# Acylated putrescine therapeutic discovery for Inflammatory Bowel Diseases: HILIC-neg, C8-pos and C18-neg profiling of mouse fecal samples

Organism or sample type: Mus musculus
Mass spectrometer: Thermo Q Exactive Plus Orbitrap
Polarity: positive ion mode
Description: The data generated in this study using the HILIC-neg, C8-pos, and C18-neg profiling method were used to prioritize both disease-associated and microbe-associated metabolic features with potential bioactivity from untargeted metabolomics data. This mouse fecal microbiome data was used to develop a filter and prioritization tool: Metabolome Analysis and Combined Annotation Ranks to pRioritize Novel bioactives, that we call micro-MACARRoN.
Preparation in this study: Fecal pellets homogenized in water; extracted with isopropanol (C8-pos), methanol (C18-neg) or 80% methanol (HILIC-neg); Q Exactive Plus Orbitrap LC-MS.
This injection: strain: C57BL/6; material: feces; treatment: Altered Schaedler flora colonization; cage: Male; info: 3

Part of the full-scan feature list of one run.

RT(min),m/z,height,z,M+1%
0.69,244.118,2.5e5,-,-
0.69,512.271,2.4e5,-,-
0.69,340.223,2.4e5,-,-
0.69,291.171,2.3e5,-,-
0.69,390.203,2.3e5,-,-
0.69,297.145,1.2e6,1,18
0.69,265.155,1.2e6,-,-
0.69,242.100,1.1e6,-,-
0.69,310.177,8.1e5,-,-
0.69,338.208,7.8e5,-,-
0.69,362.208,7.5e5,-,-
0.69,476.308,6.3e5,-,-
0.69,229.119,5.8e5,-,-
0.69,306.182,5.8e5,-,-
0.69,344.228,5.4e5,-,-
0.69,267.113,5.2e5,-,-
0.69,307.166,5.0e5,-,-
0.69,285.145,5.0e5,-,-
0.69,368.218,4.8e5,-,-
0.69,272.125,4.6e5,-,-
0.69,309.144,4.6e5,-,-
0.69,334.213,4.5e5,-,-
0.69,258.207,4.5e5,-,-
0.69,354.203,4.4e5,-,-
0.69,285.156,4.4e5,-,-
0.69,529.296,4.4e5,-,-
0.69,316.212,4.3e5,-,-
0.69,318.167,4.2e5,-,-
0.69,608.386,4.0e5,-,-
0.69,283.175,4.0e5,-,-
0.69,609.253,4.0e5,-,-
0.69,361.172,4.0e5,-,-
0.69,293.150,3.9e5,-,-
0.69,231.085,3.8e5,-,-
0.69,600.292,3.5e5,-,-
0.69,233.150,3.5e5,-,-
0.69,434.228,3.4e5,-,-
0.69,335.172,3.4e5,-,-
0.69,327.171,3.4e5,-,-
0.69,261.131,3.3e5,-,-
0.69,364.187,3.3e5,-,-
0.69,391.208,3.3e5,-,-
0.69,727.352,3.2e5,-,-
0.69,326.161,3.2e5,-,-
0.69,409.245,3.2e5,-,-
0.69,305.161,3.1e5,-,-
0.69,236.092,3.1e5,-,-
0.69,321.145,3.0e5,-,-
0.69,251.176,2.9e5,-,-
0.69,402.235,2.9e5,-,-
0.69,226.108,2.8e5,-,-
0.69,293.186,2.8e5,-,-
0.69,419.192,2.7e5,-,-
0.69,584.358,2.7e5,-,-
0.69,347.161,2.7e5,-,-
0.69,256.191,2.7e5,-,-
0.69,249.160,2.7e5,-,-
0.69,435.236,2.7e5,-,-
0.69,520.271,2.7e5,-,-
0.69,297.156,2.7e5,-,-
0.69,303.171,2.7e5,-,-
0.69,277.119,2.7e5,-,-
0.69,652.412,2.7e5,-,-
0.69,341.208,2.6e5,-,-
0.69,376.224,2.5e5,-,-
0.69,349.140,2.4e5,-,-
0.69,329.153,2.4e5,-,-
0.69,233.165,2.3e5,-,-
0.69,275.125,2.3e5,-,-
0.69,261.124,2.3e5,-,-
0.69,228.124,2.3e5,-,-
0.69,338.124,2.3e5,-,-
0.69,425.193,2.2e5,-,-
0.70,270.193,1.3e6,1,14
0.70,303.134,1.2e6,1,21
0.70,479.159,1.2e6,1,24
0.70,359.164,1.2e6,1,17
0.70,377.146,1.2e6,1,20
0.70,254.103,1.0e6,-,-
0.70,326.208,1.0e6,-,-
0.70,281.150,1.0e6,-,-
0.70,521.160,1.0e6,1,23
0.70,618.239,9.9e5,1,32
0.70,269.133,9.8e5,-,-
0.70,452.193,9.8e5,1,19
0.70,286.140,9.5e5,-,-
0.70,462.268,9.3e5,1,22
0.70,539.324,9.2e5,1,48
0.70,260.223,8.8e5,-,-
0.70,225.124,8.8e5,-,-
0.70,407.229,8.5e5,-,-
0.70,239.149,8.2e5,-,-
0.70,306.264,7.6e5,-,-
0.70,295.166,7.4e5,-,-
0.70,269.150,7.3e5,-,-
0.70,520.334,7.1e5,-,-
0.70,294.155,6.9e5,-,-
0.70,367.151,6.8e5,-,-
0.70,432.282,6.6e5,-,-
0.70,335.161,6.6e5,-,-
